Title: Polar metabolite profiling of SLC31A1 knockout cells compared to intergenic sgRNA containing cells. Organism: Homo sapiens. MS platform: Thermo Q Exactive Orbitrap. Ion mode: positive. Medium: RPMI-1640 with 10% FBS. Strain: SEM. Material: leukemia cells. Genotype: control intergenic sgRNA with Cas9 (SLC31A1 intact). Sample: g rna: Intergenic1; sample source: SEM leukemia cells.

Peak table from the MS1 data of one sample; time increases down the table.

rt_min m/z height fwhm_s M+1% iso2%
0.24 172.133 9.9e5 11 - -
0.34 172.133 1.1e6 38 - -
0.41 103.087 6.2e5 9 - -
0.41 119.082 3.3e5 7 - -
0.41 87.092 1.2e5 10 - -
0.55 151.098 2.2e5 10 - -
0.55 179.093 1.7e5 5 - -
0.61 73.076 3.3e5 5 - -
0.61 102.066 2.1e5 5 - -
0.77 119.081 2.2e5 10 - -
0.79 103.087 4.4e5 6 - -
0.83 146.980 1.6e5 83 - -
0.93 102.066 2.0e5 9 - -
1.10 238.199 2.1e5 72 - -
1.20 85.076 1.1e6 5 - -
1.20 103.087 3.8e5 5 - -
1.20 119.082 2.3e5 12 - -
1.28 87.092 1.2e5 15 - -
1.30 199.217 1.0e5 32 - -
1.36 155.093 4.3e5 6 - -
1.36 145.097 2.3e5 6 - -
1.38 112.087 7.9e5 5 - -
1.38 137.082 7.4e5 6 - -
1.38 154.097 4.6e5 5 - -
1.38 151.098 4.5e5 6 - -
1.38 179.093 3.7e5 5 - -
1.38 167.093 3.5e5 5 - -
1.38 170.092 3.5e5 5 - -
1.38 169.108 3.2e5 5 - -
1.38 123.067 3.0e5 5 - -
1.38 194.104 2.7e5 5 - -
1.38 153.077 2.6e5 7 - -
1.38 181.108 2.4e5 5 - -
1.38 208.119 2.2e5 5 - -
1.38 193.108 2.2e5 5 - -
1.38 168.113 1.8e5 5 - -
1.38 209.103 1.7e5 6 - -
1.38 197.103 1.6e5 5 - -
1.38 183.088 1.6e5 6 - -
1.38 184.108 1.6e5 5 - -
1.38 131.082 1.6e5 6 - -
1.38 124.051 1.5e5 5 - -
1.38 180.088 1.4e5 9 - -
1.38 220.119 1.4e5 5 - -
1.38 206.104 1.4e5 5 - -
1.38 178.109 1.3e5 5 - -
1.38 134.071 1.3e5 6 - -
1.38 173.082 1.2e5 6 - -
1.38 150.103 1.1e5 6 - -
1.40 99.066 1.4e5 7 - -
1.42 144.982 3.7e5 91 - -
1.48 154.097 9.1e5 11 - -
1.48 151.098 8.9e5 11 - -
1.48 155.093 7.5e5 9 - -
1.48 156.077 7.4e5 9 - -
1.48 123.066 7.3e5 5 - -
1.48 136.087 7.3e5 11 - -
1.48 138.066 7.3e5 12 - -
1.48 179.093 7.1e5 11 - -
1.48 169.108 6.6e5 5 - -
1.48 152.082 6.5e5 11 - -
1.48 167.093 6.3e5 14 - -
1.48 194.104 6.0e5 5 - -
1.48 170.092 5.5e5 12 - -
1.48 153.077 5.3e5 5 - -
1.48 149.082 5.1e5 8 - -
1.48 181.108 4.7e5 9 - -
1.48 195.088 4.6e5 5 - -
1.48 193.108 4.5e5 8 - -
1.48 163.098 4.5e5 8 - -
1.48 124.051 4.4e5 11 - -
1.48 139.098 4.4e5 5 - -
1.48 141.077 4.3e5 9 - -
1.48 128.082 4.3e5 5 - -
1.48 138.103 4.3e5 8 - -
1.48 126.103 4.1e5 8 - -
1.48 142.061 3.6e5 9 - -
1.48 131.081 3.5e5 5 - -
1.48 164.093 3.5e5 5 - -
1.48 191.093 3.3e5 5 - -
1.48 161.082 3.2e5 5 - -
1.48 206.104 3.2e5 5 - -
1.48 127.087 3.0e5 9 - -
1.48 182.092 3.0e5 5 - -
1.48 142.097 2.9e5 8 - -
1.48 148.087 2.6e5 5 - -
1.48 236.114 2.6e5 7 - -
1.48 185.103 2.6e5 5 - -
1.48 123.055 2.6e5 5 - -
1.48 177.077 2.5e5 4 - -
1.48 139.061 2.3e5 6 - -
1.48 195.124 2.2e5 4 - -
1.48 202.109 1.9e5 5 - -
1.48 127.050 1.8e5 4 - -
1.50 143.082 1.8e5 5 - -
1.52 87.623 7.8e5 5 - -
1.52 902.574 6.8e5 10 60 -
1.52 887.561 6.4e5 15 66 -
1.52 605.550 5.8e5 20 - -
1.52 812.544 4.7e5 15 54 -
1.52 762.528 4.0e5 14 - -
1.52 84.507 4.0e5 9 - -
1.52 168.077 3.0e5 8 - -
1.52 577.518 2.9e5 10 - -
1.52 884.542 2.7e5 5 - -
1.52 885.545 2.6e5 7 73 -
1.52 928.590 2.6e5 7 73 -
1.52 176.093 2.6e5 8 - -
1.52 625.518 2.5e5 8 - -
1.52 205.108 2.3e5 7 - -
1.52 339.289 2.3e5 7 - -
1.52 92.507 2.3e5 12 - -
1.54 748.524 8.5e5 21 55 -
1.54 691.311 8.3e5 9 - -
1.54 869.371 6.8e5 8 70 -
1.54 788.540 6.3e5 10 66 -
1.54 538.519 5.7e5 8 41 -
1.54 87.734 5.5e5 5 - -
1.54 814.559 5.2e5 15 52 -
1.54 740.521 4.9e5 24 - -
1.54 629.548 4.8e5 14 - -
1.54 530.403 4.4e5 6 - -
1.54 544.419 4.2e5 12 - -
1.54 930.605 3.8e5 8 - -
1.54 638.570 3.3e5 13 - -
1.54 211.180 3.2e5 35 - -
1.54 385.273 2.3e5 7 - -
1.54 87.839 1.9e5 7 - -
1.56 684.201 1.1e6 9 71 52
1.56 663.453 1.1e6 10 53 -
1.56 767.539 1.0e6 18 - -
1.56 680.478 1.0e6 10 49 -
1.56 637.304 8.2e5 9 46 -
1.56 646.255 8.0e5 8 - -
1.56 882.601 6.9e5 12 49 45
1.56 702.212 6.3e5 8 58 -
1.56 628.193 5.8e5 9 - -
1.56 880.585 5.6e5 16 62 -
1.56 688.264 5.1e5 13 - -
1.56 859.600 5.1e5 12 - -
1.56 629.194 5.0e5 6 - -
1.56 630.260 3.6e5 6 - -
1.56 603.534 3.6e5 12 - -
1.56 693.327 3.5e5 6 - -
1.56 886.401 3.3e5 6 - -
1.56 776.230 2.9e5 7 - -
1.56 777.230 2.7e5 7 - -
1.56 690.280 2.7e5 8 - -
1.56 663.281 2.4e5 7 - -
1.56 760.525 2.4e5 5 - -
1.56 778.231 2.3e5 7 - -
1.56 852.551 2.2e5 8 - -
1.56 612.555 2.1e5 7 - -
1.58 856.582 1.1e6 16 55 -
1.58 860.613 1.1e6 15 49 -
1.58 716.557 1.1e6 20 - -
1.58 839.631 1.0e6 20 77 -
1.58 672.271 9.9e5 10 37 -
1.58 818.604 9.8e5 18 58 -
1.58 830.567 8.4e5 15 - -
1.58 700.570 8.1e5 13 - -
1.58 725.529 7.4e5 22 47 -
1.58 89.842 7.3e5 9 - -
1.58 758.219 6.8e5 9 62 50
1.58 692.293 6.7e5 10 47 -
1.58 779.574 6.7e5 20 - -
1.58 102.066 5.8e5 10 - -
1.58 824.613 5.3e5 16 - -
1.58 754.535 4.9e5 18 53 -
1.58 610.183 4.8e5 10 57 -
1.58 760.510 4.6e5 7 - -
1.58 92.732 4.6e5 15 - -
1.58 167.034 4.4e5 8 - -
1.58 92.508 4.3e5 11 - -
1.58 716.522 4.1e5 12 - -
1.58 89.953 3.8e5 7 - -
1.58 630.192 3.6e5 7 - -
1.58 411.361 3.5e5 13 - -
1.58 84.731 3.2e5 9 - -
1.58 376.036 3.0e5 10 - -
1.58 145.097 2.8e5 8 - -
1.58 918.370 2.8e5 7 - -
1.58 520.509 2.7e5 9 - -
1.58 480.157 2.2e5 7 - -
1.58 92.844 2.2e5 12 - -
1.58 397.346 2.1e5 6 - -
1.60 371.101 1.0e6 9 34 -
1.60 854.567 9.5e5 13 64 -
1.60 223.063 8.3e5 12 - -
1.60 90.066 8.0e5 8 - -
1.60 297.082 7.2e5 7 - -
1.60 554.175 7.2e5 8 55 -
1.60 121.028 5.4e5 8 - -
1.60 764.520 5.2e5 22 55 -
1.60 355.069 5.1e5 7 - -
1.60 321.315 3.1e5 8 - -
1.60 190.071 2.8e5 7 - -
1.60 648.628 2.0e5 7 - -
1.62 804.552 8.8e5 14 - -
1.62 858.596 8.0e5 12 - -
